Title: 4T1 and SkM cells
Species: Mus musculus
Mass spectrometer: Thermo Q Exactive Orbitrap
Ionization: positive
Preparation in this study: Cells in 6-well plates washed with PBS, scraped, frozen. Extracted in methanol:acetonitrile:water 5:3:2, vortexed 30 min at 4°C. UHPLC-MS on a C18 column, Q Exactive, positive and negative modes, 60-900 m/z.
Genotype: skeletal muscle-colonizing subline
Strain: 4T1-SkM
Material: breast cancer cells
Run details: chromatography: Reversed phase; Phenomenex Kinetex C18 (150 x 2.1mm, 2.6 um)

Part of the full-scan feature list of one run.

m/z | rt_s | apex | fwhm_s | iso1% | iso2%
118.028 | 240 | 1.4e5 | 9 | - | -
193.999 | 240 | 1.3e5 | 9 | - | -
188.457 | 240 | 1.1e5 | 3 | - | -
163.491 | 241 | 2.0e5 | 8 | - | -
157.029 | 241 | 1.9e5 | 10 | - | -
213.946 | 241 | 1.6e5 | 3 | - | -
85.067 | 241 | 1.1e5 | 4 | - | -
184.018 | 241 | 6.9e4 | 3 | - | -
705.306 | 241 | 2.1e5 | 3 | - | -
145.985 | 241 | 2.0e5 | 14 | - | -
120.025 | 241 | 1.5e5 | 4 | - | -
91.008 | 241 | 1.1e5 | 7 | - | -
189.980 | 242 | 2.4e5 | 12 | - | -
705.224 | 242 | 1.7e5 | 3 | - | -
92.503 | 242 | 1.1e5 | 4 | - | -
110.053 | 242 | 1.1e5 | 9 | - | -
159.989 | 242 | 1.0e5 | 2 | - | -
261.490 | 242 | 1.0e5 | 7 | - | -
77.001 | 242 | 7.9e4 | 2 | - | -
195.025 | 242 | 6.7e4 | 4 | - | -
175.992 | 242 | 6.5e4 | 3 | - | -
126.989 | 242 | 7.2e4 | 3 | - | -
133.105 | 243 | 1.2e5 | 8 | - | -
142.991 | 243 | 1.3e5 | 18 | - | -
89.002 | 243 | 1.2e5 | 3 | - | -
96.515 | 243 | 9.1e4 | 6 | - | -
140.015 | 243 | 8.3e4 | 7 | - | -
91.505 | 243 | 3.9e5 | 5 | - | -
188.512 | 243 | 1.3e5 | 7 | - | -
137.964 | 243 | 6.5e4 | 3 | - | -
80.049 | 244 | 9.8e4 | 3 | - | -
159.986 | 244 | 8.7e4 | 9 | - | -
162.983 | 244 | 7.0e4 | 10 | - | -
110.116 | 244 | 5.8e4 | 2 | - | -
117.529 | 244 | 1.1e5 | 8 | - | -
85.048 | 244 | 1.0e5 | 4 | - | -
177.981 | 244 | 7.6e4 | 7 | - | -
159.988 | 244 | 7.3e4 | 2 | - | -
105.954 | 244 | 6.5e4 | 6 | - | -
72.937 | 244 | 4.0e5 | 2 | - | -
109.987 | 244 | 9.5e4 | 9 | - | -
110.052 | 244 | 9.0e4 | 3 | - | -
162.472 | 245 | 1.2e5 | 7 | - | -
126.031 | 245 | 8.2e4 | 3 | - | -
104.532 | 245 | 7.4e4 | 3 | - | -
211.131 | 245 | 5.0e4 | 3 | - | -
202.016 | 245 | 1.4e5 | 5 | - | -
125.972 | 245 | 1.3e5 | 2 | - | -
208.971 | 245 | 1.2e5 | 3 | - | -
114.961 | 245 | 9.6e4 | 24 | - | -
108.961 | 245 | 8.9e4 | 5 | - | -
191.978 | 245 | 8.7e4 | 5 | - | -
85.067 | 245 | 8.6e4 | 3 | - | -
110.048 | 245 | 7.4e4 | 3 | - | -
69.495 | 245 | 6.8e4 | 2 | - | -
138.055 | 245 | 6.1e4 | 3 | - | -
185.007 | 245 | 6.1e4 | 3 | - | -
354.284 | 245 | 5.4e4 | 1 | - | -
84.057 | 246 | 4.7e5 | 2 | - | -
147.970 | 246 | 4.1e5 | 9 | - | -
162.998 | 246 | 3.1e5 | 16 | - | -
331.915 | 246 | 1.8e5 | 18 | - | -
224.996 | 246 | 1.5e5 | 13 | - | -
129.959 | 246 | 1.4e5 | 7 | - | -
159.989 | 246 | 7.9e4 | 12 | - | -
378.980 | 246 | 7.0e4 | 3 | - | -
184.017 | 246 | 6.6e4 | 3 | - | -
181.996 | 246 | 6.3e4 | 2 | - | -
102.508 | 246 | 5.7e4 | 3 | - | -
143.959 | 246 | 1.5e5 | 4 | - | -
261.465 | 246 | 1.2e5 | 6 | - | -
170.981 | 246 | 1.2e5 | 10 | - | -
131.024 | 246 | 9.6e4 | 11 | - | -
142.987 | 246 | 8.1e4 | 8 | - | -
170.001 | 246 | 6.2e4 | 3 | - | -
191.962 | 246 | 5.7e4 | 3 | - | -
190.993 | 246 | 3.4e5 | 14 | - | -
193.989 | 246 | 1.8e5 | 15 | - | -
127.972 | 246 | 1.4e5 | 14 | - | -
77.001 | 246 | 7.4e4 | 5 | - | -
235.973 | 246 | 7.2e4 | 2 | - | -
109.987 | 246 | 5.9e4 | 3 | - | -
99.513 | 247 | 3.4e5 | 1 | - | -
142.967 | 247 | 9.7e4 | 11 | - | -
165.994 | 247 | 9.1e4 | 6 | - | -
326.936 | 247 | 8.5e4 | 6 | - | -
150.014 | 247 | 8.4e4 | 2 | - | -
72.937 | 247 | 4.6e5 | 3 | - | -
179.014 | 247 | 4.4e5 | 14 | - | -
201.983 | 247 | 2.7e5 | 10 | - | -
173.988 | 247 | 2.4e5 | 11 | - | -
89.002 | 247 | 1.4e5 | 3 | - | -
332.886 | 247 | 1.1e5 | 10 | - | -
209.946 | 247 | 1.1e5 | 6 | - | -
310.854 | 247 | 9.0e4 | 2 | - | -
156.976 | 247 | 2.2e5 | 4 | - | -
109.989 | 247 | 1.4e5 | 5 | - | -
167.486 | 247 | 1.2e5 | 4 | - | -
246.861 | 247 | 1.0e5 | 6 | - | -
297.917 | 247 | 9.8e4 | 7 | - | -
290.913 | 248 | 7.0e4 | 2 | - | -
143.040 | 248 | 3.7e5 | 27 | - | -
127.967 | 248 | 3.5e5 | 16 | - | -
142.983 | 248 | 8.7e4 | 4 | - | -
175.957 | 248 | 5.8e4 | 5 | - | -
112.520 | 248 | 4.3e5 | 4 | - | -
138.991 | 248 | 3.0e5 | 10 | - | -
217.998 | 248 | 2.8e5 | 9 | - | -
91.027 | 248 | 2.5e5 | 4 | - | -
404.816 | 248 | 2.4e5 | 8 | - | -
189.959 | 248 | 2.2e5 | 13 | - | -
153.011 | 248 | 2.2e5 | 11 | - | -
258.886 | 248 | 2.1e5 | 10 | - | -
184.989 | 248 | 2.0e5 | 12 | - | -
288.919 | 248 | 1.8e5 | 11 | - | -
241.998 | 248 | 1.5e5 | 9 | - | -
199.001 | 248 | 1.3e5 | 4 | - | -
119.090 | 248 | 1.1e5 | 3 | - | -
188.457 | 248 | 9.6e4 | 11 | - | -
148.474 | 248 | 8.8e4 | 3 | - | -
126.989 | 248 | 8.3e4 | 8 | - | -
160.097 | 248 | 7.5e4 | 9 | - | -
295.896 | 248 | 6.7e4 | 4 | - | -
225.987 | 249 | 2.0e5 | 11 | - | -
138.988 | 249 | 1.5e5 | 12 | - | -
260.924 | 249 | 9.9e4 | 7 | - | -
160.965 | 249 | 9.2e4 | 7 | - | -
259.894 | 249 | 7.1e4 | 6 | - | -
115.521 | 249 | 6.9e4 | 2 | - | -
197.001 | 249 | 3.1e5 | 34 | - | -
220.935 | 249 | 2.0e5 | 9 | - | -
72.937 | 249 | 4.7e5 | 6 | - | -
169.997 | 249 | 3.6e5 | 14 | - | -
108.015 | 249 | 2.3e5 | 2 | - | -
138.480 | 249 | 2.3e5 | 26 | - | -
100.932 | 249 | 1.1e5 | 9 | - | -
263.057 | 249 | 9.2e4 | 14 | - | -
172.152 | 249 | 8.2e4 | 3 | - | -
80.049 | 249 | 8.1e4 | 5 | - | -
191.956 | 249 | 7.9e4 | 10 | - | -
135.531 | 249 | 7.9e4 | 3 | - | -
110.116 | 249 | 6.0e4 | 3 | - | -
170.469 | 250 | 1.5e5 | 6 | - | -
120.025 | 250 | 1.1e5 | 6 | - | -
89.002 | 250 | 8.2e4 | 5 | - | -
271.916 | 250 | 3.7e5 | 36 | - | -
172.996 | 250 | 2.0e5 | 6 | - | -
98.016 | 250 | 1.8e5 | 22 | - | -
187.960 | 250 | 1.7e5 | 13 | - | -
275.888 | 250 | 1.3e5 | 9 | - | -
274.901 | 250 | 1.0e5 | 13 | - | -
220.462 | 250 | 9.5e4 | 8 | - | -
145.929 | 250 | 8.4e4 | 12 | - | -
105.016 | 250 | 7.8e4 | 2 | - | -
247.468 | 250 | 7.6e4 | 4 | - | -
145.954 | 250 | 5.8e4 | 3 | - | -
149.956 | 250 | 5.4e4 | 3 | - | -
132.035 | 250 | 2.0e5 | 2 | - | -
172.993 | 250 | 8.1e4 | 10 | - | -
112.988 | 250 | 7.7e4 | 6 | - | -
126.955 | 251 | 2.7e5 | 12 | - | -
89.003 | 251 | 1.2e5 | 3 | - | -
112.955 | 251 | 1.2e5 | 11 | - | -
89.011 | 251 | 7.6e4 | 2 | - | -
98.994 | 251 | 7.6e4 | 4 | - | -
292.867 | 251 | 7.1e4 | 2 | - | -
250.147 | 251 | 6.7e4 | 3 | - | -
136.022 | 251 | 6.0e4 | 3 | - | -
326.936 | 251 | 6.0e4 | 4 | - | -
94.065 | 251 | 5.6e4 | 4 | - | -
179.991 | 251 | 5.4e4 | 3 | - | -
302.896 | 251 | 1.7e5 | 12 | - | -
271.894 | 251 | 9.7e4 | 4 | - | -
249.970 | 251 | 8.3e4 | 5 | - | -
254.915 | 251 | 5.1e4 | 2 | - | -
84.057 | 251 | 3.8e5 | 3 | - | -
190.967 | 251 | 1.2e5 | 13 | - | -
176.499 | 251 | 8.8e4 | 9 | - | -
245.993 | 251 | 8.1e4 | 5 | - | -
267.901 | 251 | 6.8e4 | 7 | - | -
201.999 | 251 | 6.3e4 | 4 | - | -
146.973 | 251 | 6.0e4 | 3 | - | -
151.996 | 251 | 5.9e4 | 3 | - | -
232.961 | 251 | 5.2e4 | 2 | - | -
186.019 | 251 | 4.5e4 | 3 | - | -
230.982 | 251 | 2.1e5 | 12 | - | -
316.914 | 251 | 1.2e5 | 11 | - | -
199.000 | 251 | 1.2e5 | 5 | - | -
126.536 | 251 | 1.1e5 | 6 | - | -
209.946 | 251 | 1.1e5 | 4 | - | -
242.891 | 251 | 6.6e4 | 2 | - | -
139.075 | 251 | 5.7e4 | 1 | - | -
223.014 | 251 | 4.7e4 | 3 | - | -
294.863 | 252 | 4.2e5 | 14 | - | -
112.520 | 252 | 3.7e5 | 3 | - | -
159.965 | 252 | 2.5e5 | 13 | - | -
236.938 | 252 | 2.4e5 | 12 | - | -
277.965 | 252 | 1.7e5 | 9 | - | -
167.982 | 252 | 1.7e5 | 12 | - | -
159.962 | 252 | 1.6e5 | 18 | - | -
303.058 | 252 | 1.4e5 | 7 | - | -
371.933 | 252 | 1.1e5 | 3 | - | -
449.813 | 252 | 1.0e5 | 5 | - | -
159.987 | 252 | 8.4e4 | 11 | - | -
248.901 | 252 | 8.2e4 | 5 | - | -
101.509 | 252 | 7.6e4 | 3 | - | -
293.854 | 252 | 6.9e4 | 5 | - | -
277.859 | 252 | 6.8e4 | 5 | - | -
218.993 | 252 | 5.9e4 | 2 | - | -
201.972 | 252 | 4.9e4 | 3 | - | -
115.017 | 252 | 1.2e5 | 4 | - | -
85.048 | 252 | 8.7e4 | 8 | - | -
113.007 | 252 | 1.5e5 | 4 | - | -
206.938 | 252 | 1.3e5 | 5 | - | -
109.989 | 252 | 9.7e4 | 7 | - | -
217.954 | 252 | 8.4e4 | 9 | - | -
104.512 | 252 | 8.0e4 | 6 | - | -
124.978 | 252 | 7.9e4 | 20 | - | -
130.509 | 252 | 4.7e4 | 3 | - | -
112.985 | 252 | 4.1e4 | 2 | - | -
290.913 | 253 | 9.0e4 | 4 | - | -
117.529 | 253 | 8.0e4 | 4 | - | -
168.010 | 253 | 5.9e4 | 4 | - | -
115.979 | 253 | 5.5e4 | 2 | - | -
124.059 | 253 | 5.0e4 | 2 | - | -
99.010 | 253 | 3.7e5 | 34 | - | -
214.003 | 253 | 3.6e5 | 16 | - | -
303.883 | 253 | 2.3e5 | 10 | - | -
155.974 | 253 | 2.2e5 | 40 | - | -
142.962 | 253 | 2.2e5 | 19 | - | -
296.859 | 253 | 1.4e5 | 7 | - | -
285.893 | 253 | 1.3e5 | 15 | - | -
129.952 | 253 | 1.1e5 | 10 | - | -
318.907 | 253 | 9.8e4 | 15 | - | -
163.984 | 253 | 9.7e4 | 16 | - | -
306.891 | 253 | 8.9e4 | 2 | - | -
174.976 | 253 | 8.1e4 | 21 | - | -
128.971 | 253 | 7.7e4 | 16 | - | -
151.097 | 253 | 6.9e4 | 7 | - | -
78.500 | 253 | 6.0e4 | 2 | - | -
184.961 | 253 | 2.6e5 | 15 | - | -
125.964 | 253 | 1.8e5 | 32 | - | -
117.934 | 253 | 1.2e5 | 17 | - | -
103.037 | 253 | 1.0e5 | 4 | - | -
238.927 | 253 | 1.0e5 | 7 | - | -
246.861 | 253 | 6.8e4 | 5 | - | -
119.957 | 253 | 6.5e4 | 23 | - | -
141.979 | 253 | 5.5e4 | 4 | - | -
146.961 | 254 | 1.1e5 | 25 | - | -
188.512 | 254 | 6.0e4 | 2 | - | -
120.026 | 254 | 5.8e4 | 2 | - | -
97.969 | 254 | 4.2e5 | 7 | - | -
118.028 | 254 | 7.6e4 | 5 | - | -
106.029 | 254 | 5.4e4 | 3 | - | -
96.515 | 254 | 5.4e4 | 2 | - | -
142.983 | 254 | 5.3e4 | 2 | - | -
142.986 | 254 | 5.3e4 | 3 | - | -
100.029 | 254 | 4.8e4 | 8 | - | -
250.147 | 254 | 4.6e4 | 2 | - | -
67.996 | 255 | 7.3e4 | 7 | - | -
179.991 | 255 | 5.9e4 | 3 | - | -
288.892 | 255 | 5.1e4 | 3 | - | -
103.956 | 255 | 5.0e4 | 5 | - | -
72.937 | 255 | 3.3e5 | 4 | - | -
608.088 | 256 | 5.1e4 | 18 | - | -
158.081 | 256 | 4.3e4 | 4 | - | -
120.015 | 256 | 9.1e4 | 6 | - | -
104.532 | 256 | 4.9e4 | 3 | - | -
96.961 | 257 | 4.1e5 | 3 | - | -
133.105 | 257 | 6.2e4 | 5 | - | -
235.960 | 257 | 5.9e4 | 6 | - | -
237.020 | 257 | 5.8e4 | 5 | - | -
267.901 | 257 | 5.6e4 | 2 | - | -
217.954 | 257 | 5.5e4 | 4 | - | -
242.891 | 257 | 4.9e4 | 5 | - | -
144.138 | 257 | 4.4e4 | 4 | - | -
138.980 | 257 | 8.7e4 | 3 | - | -
127.979 | 257 | 8.1e4 | 32 | - | -
105.016 | 257 | 6.3e4 | 14 | - | -
126.989 | 257 | 6.1e4 | 4 | - | -
137.964 | 257 | 5.5e4 | 3 | - | -
117.028 | 257 | 4.1e5 | 5 | - | -
191.001 | 257 | 7.1e4 | 6 | - | -
138.055 | 257 | 6.6e4 | 6 | - | -
91.524 | 257 | 6.4e4 | 3 | - | -
89.002 | 257 | 5.8e4 | 2 | - | -
96.044 | 257 | 4.1e4 | 3 | - | -
204.967 | 258 | 3.2e5 | 23 | - | -
142.959 | 258 | 1.7e5 | 18 | - | -
77.001 | 258 | 8.5e4 | 14 | - | -
118.028 | 258 | 5.8e4 | 2 | - | -
94.065 | 258 | 5.2e4 | 7 | - | -
173.985 | 258 | 4.4e4 | 4 | - | -
145.954 | 258 | 4.2e4 | 4 | - | -
139.963 | 258 | 4.5e5 | 39 | - | -
70.013 | 258 | 3.7e5 | 11 | - | -
85.076 | 258 | 3.3e5 | 1 | - | -
139.998 | 258 | 9.7e4 | 2 | - | -
101.509 | 258 | 7.9e4 | 21 | - | -
190.988 | 258 | 6.7e4 | 13 | - | -
213.946 | 258 | 5.9e4 | 4 | - | -
173.996 | 258 | 5.5e4 | 2 | - | -
157.029 | 258 | 5.1e4 | 4 | - | -
142.986 | 258 | 5.0e4 | 3 | - | -
417.846 | 258 | 4.7e4 | 6 | - | -
101.011 | 258 | 3.7e4 | 3 | - | -
305.900 | 258 | 1.4e5 | 13 | - | -
176.928 | 258 | 4.2e4 | 3 | - | -
143.107 | 258 | 4.2e4 | 2 | - | -
126.030 | 259 | 4.1e4 | 3 | - | -
72.937 | 259 | 3.3e5 | 5 | - | -
84.057 | 259 | 1.9e5 | 9 | - | -
91.505 | 259 | 1.7e5 | 6 | - | -
70.065 | 259 | 5.5e4 | 3 | - | -
81.070 | 259 | 5.2e4 | 2 | - | -
158.081 | 259 | 4.9e4 | 1 | - | -
142.123 | 259 | 4.5e4 | 3 | - | -
289.927 | 260 | 6.6e4 | 9 | - | -
162.007 | 260 | 5.5e4 | 2 | - | -
122.964 | 260 | 4.8e4 | 6 | - | -
175.957 | 260 | 4.6e4 | 7 | - | -
288.891 | 260 | 4.6e4 | 3 | - | -
143.963 | 260 | 3.9e4 | 2 | - | -
100.510 | 260 | 4.3e5 | 32 | - | -
87.004 | 260 | 2.4e5 | 18 | - | -
100.033 | 260 | 1.4e5 | 9 | - | -
78.500 | 260 | 5.0e4 | 7 | - | -
187.964 | 260 | 4.9e4 | 25 | - | -
227.200 | 260 | 4.2e4 | 2 | - | -
101.096 | 260 | 4.1e4 | 7 | - | -
114.971 | 261 | 2.8e5 | 26 | - | -
193.930 | 261 | 1.2e5 | 23 | - | -
126.989 | 261 | 9.0e4 | 3 | - | -
100.014 | 261 | 8.9e4 | 23 | - | -
145.954 | 261 | 4.8e4 | 15 | - | -
129.979 | 261 | 3.1e5 | 25 | - | -
96.961 | 261 | 2.8e5 | 10 | - | -
140.962 | 261 | 2.5e5 | 21 | - | -
111.023 | 261 | 1.7e5 | 3 | - | -
112.520 | 261 | 1.6e5 | 1 | - | -
173.001 | 261 | 1.3e5 | 10 | - | -
158.972 | 261 | 1.3e5 | 24 | - | -
132.975 | 261 | 1.2e5 | 24 | - | -
168.990 | 261 | 5.8e4 | 2 | - | -
267.901 | 261 | 5.0e4 | 5 | - | -
246.861 | 261 | 5.2e4 | 2 | - | -
103.037 | 261 | 4.9e4 | 14 | - | -
286.891 | 261 | 4.7e4 | 5 | - | -
143.975 | 261 | 4.3e4 | 18 | - | -
116.962 | 261 | 4.3e4 | 10 | - | -
247.965 | 262 | 5.0e4 | 14 | - | -
249.970 | 262 | 3.9e4 | 4 | - | -
176.499 | 262 | 3.6e4 | 2 | - | -
183.985 | 262 | 2.4e5 | 3 | - | -
142.962 | 262 | 2.1e5 | 18 | - | -
248.901 | 262 | 4.7e4 | 3 | - | -
252.174 | 262 | 3.7e4 | 8 | - | -
232.961 | 262 | 3.6e4 | 3 | - | -
139.998 | 262 | 5.7e4 | 7 | - | -
235.960 | 263 | 6.2e4 | 10 | - | -
141.978 | 263 | 5.0e4 | 32 | - | -
135.970 | 263 | 9.0e4 | 21 | - | -
172.996 | 263 | 7.2e4 | 9 | - | -
112.509 | 263 | 5.2e4 | 4 | - | -
191.956 | 263 | 4.4e4 | 6 | - | -
252.943 | 263 | 4.0e4 | 3 | - | -
212.000 | 263 | 3.4e4 | 5 | - | -
108.517 | 263 | 1.9e5 | 3 | - | -
109.515 | 263 | 9.2e4 | 9 | - | -
121.966 | 263 | 6.5e4 | 32 | - | -
211.940 | 264 | 6.4e4 | 23 | - | -
97.969 | 264 | 2.9e5 | 10 | - | -
133.975 | 264 | 1.9e5 | 25 | - | -
130.977 | 264 | 1.1e5 | 17 | - | -
126.989 | 264 | 6.5e4 | 4 | - | -
201.972 | 264 | 5.6e4 | 24 | - | -
266.938 | 264 | 4.7e4 | 3 | - | -
87.055 | 264 | 4.4e4 | 6 | - | -
235.169 | 264 | 3.5e4 | 4 | - | -
100.029 | 264 | 4.9e4 | 2 | - | -
133.530 | 264 | 3.7e4 | 3 | - | -
275.888 | 264 | 3.9e4 | 3 | - | -
221.994 | 264 | 3.9e4 | 5 | - | -
103.956 | 264 | 3.5e4 | 17 | - | -
111.055 | 264 | 3.2e4 | 3 | - | -
228.232 | 264 | 3.0e4 | 2 | - | -
112.520 | 265 | 1.3e5 | 7 | - | -
112.076 | 265 | 4.3e4 | 5 | - | -
130.509 | 265 | 3.7e4 | 8 | - | -
117.028 | 265 | 2.2e5 | 10 | - | -
116.972 | 265 | 9.9e4 | 30 | - | -
157.122 | 265 | 3.9e4 | 4 | - | -
145.990 | 265 | 3.4e4 | 22 | - | -
204.086 | 265 | 2.8e4 | 2 | - | -
160.973 | 266 | 1.1e5 | 23 | - | -
126.989 | 266 | 6.1e4 | 2 | - | -
111.537 | 266 | 5.6e4 | 12 | - | -
258.886 | 266 | 3.6e4 | 3 | - | -
116.107 | 266 | 3.6e4 | 2 | - | -
99.080 | 266 | 4.0e4 | 4 | - | -
